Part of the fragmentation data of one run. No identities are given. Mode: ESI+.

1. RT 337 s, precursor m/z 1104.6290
85.065:3 127.039:3 135.117:2 145.049:3 187.148:2 191.179:17 203.144:3 203.178:3 207.174:4 229.107:10 231.174:6 247.117:65 249.183:9 391.160:3 409.347:7 421.346:17 423.362:8 427.358:8 439.356:100 457.366:43 517.387:5 747.571:6

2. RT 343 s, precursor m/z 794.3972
115.039:19 127.039:22 133.049:26 145.049:21 163.060:17 187.060:31 191.179:19 205.070:100 211.059:21 229.071:19 245.102:46 259.081:12 265.090:18 295.103:18 349.115:14 421.344:24 439.356:98 440.360:17 457.366:50 458.376:13 517.392:21 571.396:13

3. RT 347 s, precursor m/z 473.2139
75.060:5 82.938:4 171.803:5 227.072:5 381.753:4 473.214:100

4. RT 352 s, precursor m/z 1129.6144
85.065:5 98.128:4 127.039:7 133.101:4 145.049:13 149.131:4 191.179:18 203.180:10 205.071:5 207.175:4 215.179:5 229.107:15 231.173:5 247.117:68 249.185:8 395.110:4 409.346:8 421.345:14 427.357:9 439.356:100 457.364:26 747.492:8

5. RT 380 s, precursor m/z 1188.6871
85.066:3 97.029:3 127.039:6 145.049:10 191.179:16 203.179:5 207.174:5 219.173:3 229.107:15 231.174:3 233.247:3 247.117:100 249.185:5 306.773:3 409.346:4 421.346:8 423.360:7 427.354:5 439.357:72 440.002:3 457.365:26 680.978:3

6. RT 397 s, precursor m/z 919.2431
139.038:9 247.061:10 257.043:13 299.054:11 301.069:14 301.202:8 334.684:8 341.101:100 361.001:7 407.076:11 409.091:39 464.658:8 467.133:10 542.162:8 587.155:34 597.136:15 670.440:9 746.541:8 749.180:19 783.802:8 851.746:8 857.526:8

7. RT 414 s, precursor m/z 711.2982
71.013:5 205.047:74 211.968:6 334.666:11 334.706:23 445.142:7 458.856:6 459.164:8 670.424:8 711.298:100

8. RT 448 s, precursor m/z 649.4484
59.050:3 76.037:2 82.946:2 106.847:2 130.928:2 131.107:4 177.088:83 193.119:34 196.942:2 207.098:46 209.150:2 223.130:100 242.798:2 253.140:64 267.157:2 269.172:6 283.151:3 293.170:2 299.181:9 369.224:2

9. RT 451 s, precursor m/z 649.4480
59.050:4 131.106:5 177.088:93 193.119:35 207.098:51 223.130:100 251.125:2 253.140:60 267.156:1 269.172:8 283.150:4 293.171:1 297.167:2 299.182:9 317.193:1 339.214:2 369.224:5

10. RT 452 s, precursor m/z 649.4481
59.050:4 131.107:5 177.088:95 179.103:1 193.119:35 207.098:52 223.130:100 239.161:1 251.125:4 253.140:63 267.156:1 269.171:9 283.150:4 293.172:2 297.167:2 299.182:9 339.213:2 369.225:5 383.240:1

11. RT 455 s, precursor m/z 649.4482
59.050:4 131.107:5 177.088:100 193.119:35 207.099:54 223.130:94 251.124:3 253.140:57 267.155:2 269.172:8 283.151:3 293.173:1 297.167:2 299.181:6 339.212:2 369.224:7

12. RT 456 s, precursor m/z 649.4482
59.050:3 79.004:1 95.086:1 104.119:1 121.101:1 131.106:4 159.116:1 177.088:100 179.104:2 193.119:38 207.098:60 223.130:99 251.124:4 253.140:59 267.156:1 269.172:6 283.152:3 297.165:3 299.182:6 339.213:3 369.224:5 383.242:2

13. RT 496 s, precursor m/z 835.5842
81.070:4 187.036:36 188.044:3 283.202:6 313.272:4 314.275:4 324.168:3 336.259:3 351.263:12 379.186:3 392.231:3 437.327:9 447.251:13 503.386:5 515.312:14 653.525:26 655.537:8 667.430:4 671.536:100 746.415:3 817.573:9 835.583:92

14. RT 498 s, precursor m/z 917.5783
465.223:4 480.247:4 503.244:29 520.244:6 521.254:16 547.235:9 551.266:8 552.274:27 565.244:41 579.260:73 580.266:12 589.237:4 606.245:24 607.254:51 621.233:7 638.263:5 639.281:100 799.550:12 858.552:6 885.383:3 885.550:51 917.570:54

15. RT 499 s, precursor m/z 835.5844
95.086:4 187.036:35 261.220:3 283.202:5 310.153:3 313.274:4 324.167:3 335.256:5 336.259:3 351.265:12 379.188:4 437.322:12 447.250:10 503.383:4 515.313:17 639.513:4 653.525:24 655.540:9 667.436:4 671.536:100 817.573:8 835.583:86

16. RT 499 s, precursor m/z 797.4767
81.070:3 93.070:2 95.085:3 107.085:2 109.101:3 121.101:2 133.101:2 135.116:2 147.116:2 151.075:2 159.116:1 163.147:1 167.069:1 184.072:4 401.229:100 419.240:65 519.294:11 543.338:1 593.272:2 737.455:2 746.514:1 797.476:67

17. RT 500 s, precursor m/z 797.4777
81.070:1 95.086:2 107.086:2 109.101:3 121.101:2 135.116:2 137.132:1 145.101:1 147.117:1 151.075:2 161.133:1 163.148:1 184.073:3 401.229:100 419.240:68 518.414:1 519.292:14 593.272:3 625.444:1 737.453:2 747.768:3 797.480:75

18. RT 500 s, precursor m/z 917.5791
480.252:6 503.242:24 520.247:6 521.253:14 547.233:9 551.268:8 552.274:28 565.243:39 579.260:74 580.267:8 589.235:4 606.247:19 607.254:47 621.231:6 638.261:5 639.281:100 799.552:10 857.544:3 858.563:6 885.550:46 899.529:4 917.568:58

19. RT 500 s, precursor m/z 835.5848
95.086:4 187.036:34 256.106:3 283.202:4 313.273:7 314.276:4 335.256:3 336.262:4 351.265:10 379.185:4 392.233:3 447.252:11 515.315:19 597.393:3 639.512:3 653.524:23 655.545:9 667.427:6 671.536:100 817.566:9 818.575:3 835.583:86

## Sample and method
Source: Acer saccharum
Instrument: Orbitrap Fusion
Setting: botanical garden, adult live plants
Data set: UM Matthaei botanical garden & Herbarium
